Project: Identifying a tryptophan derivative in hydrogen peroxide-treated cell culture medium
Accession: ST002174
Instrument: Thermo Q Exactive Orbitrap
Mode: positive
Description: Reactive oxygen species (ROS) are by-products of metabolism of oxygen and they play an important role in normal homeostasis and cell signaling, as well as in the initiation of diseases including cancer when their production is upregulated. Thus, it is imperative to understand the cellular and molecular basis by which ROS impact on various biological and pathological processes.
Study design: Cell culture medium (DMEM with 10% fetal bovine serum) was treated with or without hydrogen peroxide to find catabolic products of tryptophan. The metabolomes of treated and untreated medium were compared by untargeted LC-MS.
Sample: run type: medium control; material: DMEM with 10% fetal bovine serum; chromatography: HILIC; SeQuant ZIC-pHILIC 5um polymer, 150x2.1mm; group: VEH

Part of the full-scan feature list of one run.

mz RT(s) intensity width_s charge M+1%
116.0929 544 5.0e5 11 - -
123.0914 545 4.0e5 10 - -
121.0872 547 1.5e8 17 - -
122.0842 547 1.0e8 17 - -
116.0707 547 5.4e7 16 - -
119.0808 547 4.3e7 16 1 17
74.0791 547 6.1e6 16 - -
75.0761 547 4.1e6 16 - -
72.0724 547 1.9e6 16 1 11
117.0740 548 1.4e7 16 - -
118.0775 548 1.2e7 16 - -
70.0657 548 2.0e6 16 - -
122.1081 549 1.1e6 8 - -
122.0592 549 9.5e5 8 - -
71.0691 549 7.1e5 14 - -
121.0634 551 1.6e6 13 1 3
116.0934 551 6.0e5 10 - -
116.0483 551 5.6e5 17 - -
121.1113 552 1.7e6 16 - -
182.0357 558 4.9e5 6 1 11
182.0807 562 5.6e7 15 1 10
192.1078 562 2.2e7 15 - -
165.0542 562 8.4e6 15 1 7
136.0754 562 8.2e6 15 1 7
123.0440 562 3.1e6 14 1 5
119.0493 562 1.5e6 14 1 5
147.0437 562 1.4e6 12 1 5
91.0547 562 1.0e6 15 1 5
204.0626 562 8.1e5 14 1 6
95.0496 562 5.4e5 14 1 6
226.0442 562 5.2e5 21 - -
198.0884 563 1.7e7 11 1 5
145.0993 563 2.6e6 14 - -
174.0845 563 2.6e6 14 - -
191.1046 563 1.3e6 14 - -
100.1124 563 1.0e6 11 1 4
214.0901 563 8.6e5 19 - -
276.0653 563 6.0e5 11 1 5
234.0764 565 1.5e6 46 1 6
130.0675 565 7.3e5 14 - -
182.0358 565 5.4e5 15 - -
178.1086 571 7.6e5 12 - -
162.1121 573 6.6e6 13 1 6
104.0709 573 1.4e6 53 1 3
164.0666 573 6.0e5 55 1 8
146.1173 574 2.1e6 14 1 5
385.1276 584 1.2e6 14 1 11
247.0570 584 1.0e6 10 1 5
166.0528 591 5.3e7 12 1 6
188.0347 591 8.7e6 12 1 4
149.0264 591 3.4e6 12 1 3
172.0666 591 1.3e6 11 - -
204.0086 591 6.9e5 11 1 3
102.0553 591 5.0e5 11 1 3
210.0166 591 4.4e5 14 - -
74.0243 591 4.2e5 11 - -
143.0449 595 6.0e5 11 - -
123.0403 596 1.1e6 122 1 9
139.0177 596 8.3e5 57 - -
203.0520 596 4.0e5 21 1 6
147.0220 605 7.2e5 12 1 2
205.0679 606 6.5e5 8 1 4
168.0764 608 8.3e5 10 1 4
282.1175 608 7.2e5 14 1 9
199.1801 612 6.5e5 25 1 8
338.0490 625 1.1e6 19 - -
181.0372 625 4.3e5 21 - -
185.1644 627 3.7e6 19 - -
179.0402 627 1.6e6 20 - -
340.0462 627 8.2e5 19 - -
553.0571 627 4.6e5 15 - -
336.0521 627 4.5e5 19 - -
177.0431 628 1.5e6 20 - -
713.0651 629 4.8e6 17 1 8
711.0681 629 4.0e6 17 1 10
709.0713 629 1.9e6 18 1 9
717.0591 631 1.9e6 18 1 6
552.0586 631 4.5e5 15 - -
446.0524 631 4.0e5 14 - -
707.0738 631 4.0e5 17 - -
124.9995 631 3.6e5 6 - -
122.0812 632 4.8e5 12 - -
258.1833 634 4.6e6 7 - -
348.0691 634 1.5e6 14 1 14
258.0304 634 1.1e6 12 - -
212.1751 634 5.9e5 19 - -
258.0331 635 5.9e6 9 1 12
440.0597 635 7.9e5 11 - -
314.1449 635 4.5e5 16 - -
184.0729 637 3.6e6 15 1 5
258.1798 637 6.1e5 7 - -
258.2603 637 5.1e5 10 - -
446.1578 637 4.5e5 13 1 20
258.1091 639 8.4e8 13 1 9
515.2114 639 1.3e7 9 1 16
104.1072 639 1.1e7 13 1 4
336.0861 639 6.0e6 13 1 7
261.6036 639 1.6e6 10 - -
124.9998 639 1.2e6 13 - -
113.1075 639 6.2e5 16 - -
523.1975 639 6.2e5 7 - -
98.9844 639 4.0e5 10 - -
362.0824 641 8.1e6 16 1 7
262.1019 641 7.5e6 10 1 4
284.1054 641 3.9e6 13 1 8
537.1934 641 2.9e6 9 1 18
526.1960 641 2.0e6 10 2 60
269.0938 641 1.7e6 12 2 21
361.0861 641 1.7e6 16 - -
397.6448 641 1.0e6 12 2 48
262.6035 641 1.0e6 12 2 26
258.3369 641 1.0e6 9 - -
283.1092 641 9.0e5 13 - -
277.0825 641 6.2e5 12 - -
654.7477 641 5.3e5 7 - -
405.6337 641 4.2e5 10 - -
305.0834 641 3.8e5 12 - -
86.0969 641 3.7e5 15 - -
102.1280 643 4.7e6 12 1 5
132.1038 643 2.5e6 12 1 5
664.1146 643 1.5e6 13 1 28
120.0892 643 1.1e6 9 - -
120.0414 643 8.8e5 12 - -
170.1648 643 8.1e5 17 1 14
385.1528 643 6.7e5 10 - -
132.0657 643 5.5e5 10 - -
257.8083 643 3.6e5 13 - -
120.0655 644 8.6e7 12 1 4
102.0552 644 1.3e7 12 1 3
74.0606 644 7.4e6 12 1 2
332.5605 644 2.1e6 13 2 22
132.0483 644 1.8e6 5 1 8
389.1782 644 1.1e6 10 - -
257.8826 644 1.0e6 7 - -
258.3335 644 5.7e5 12 - -
170.0572 644 5.7e5 18 - -
107.0657 644 5.3e5 10 - -
280.0910 646 1.3e7 12 1 7
125.0759 646 5.1e6 12 - -
296.0650 646 1.3e6 12 1 8
120.0421 646 9.3e5 11 - -
132.0765 647 2.8e8 13 1 4
133.0736 647 2.8e6 11 - -
258.1818 647 9.8e5 4 - -
114.0664 647 7.3e5 11 - -
131.9939 650 5.7e5 13 - -
91.0524 652 7.9e5 5 - -
156.1122 652 4.1e5 6 - -
134.0822 654 1.8e7 12 - -
87.0743 654 1.1e6 10 - -
149.0230 654 4.5e5 11 - -
156.0417 654 4.2e5 4 - -
90.0554 655 5.3e7 11 1 0
94.0624 655 6.9e6 11 - -
91.0587 655 2.2e6 10 1 8
93.0654 655 1.7e6 10 - -
156.0763 656 4.4e7 17 1 6
110.0714 656 5.8e6 15 1 3
118.0792 656 4.5e6 15 - -
164.0843 656 1.3e6 13 - -
90.0397 656 7.1e5 13 1 4
187.0693 656 6.6e5 13 - -
164.0907 656 4.6e5 17 - -
165.0875 657 3.6e7 18 1 0
212.0943 657 1.2e7 37 1 6
203.0519 657 2.1e6 12 1 6
178.0582 657 8.6e5 13 1 5
171.1123 657 4.2e5 38 1 11
123.0404 659 9.6e5 28 - -
90.0707 659 4.4e5 6 - -
104.0709 659 4.1e5 21 - -
152.0581 660 7.4e5 5 - -
144.9819 661 2.0e6 32 1 3
152.1265 661 1.3e6 4 - -
90.0917 661 9.1e5 12 - -
135.0946 661 6.6e5 4 - -
234.0761 661 6.4e5 19 - -
139.0177 661 6.3e5 32 - -
156.1113 661 4.6e5 13 - -
165.1257 661 3.6e5 18 - -
313.1066 664 4.0e6 13 1 5
311.1000 664 9.7e5 13 1 25
335.0885 664 5.9e5 13 - -
308.0898 664 4.5e5 14 - -
174.0746 665 1.1e7 13 - -
152.1267 665 4.3e6 10 - -
135.0946 665 2.3e6 6 - -
110.0272 665 1.2e6 12 - -
190.0484 665 6.8e5 12 - -
88.0730 665 6.3e5 10 - -
152.0577 667 3.3e6 9 - -
146.0921 667 3.1e6 13 1 4
135.0371 667 1.7e6 5 - -
325.1598 667 6.4e5 12 - -
156.0645 667 5.2e5 13 - -
88.0428 667 4.8e5 9 - -
135.0384 668 2.6e6 11 - -
152.0927 672 5.1e8 15 1 0
135.0663 672 2.6e8 15 1 0
88.0582 672 5.7e7 15 - -
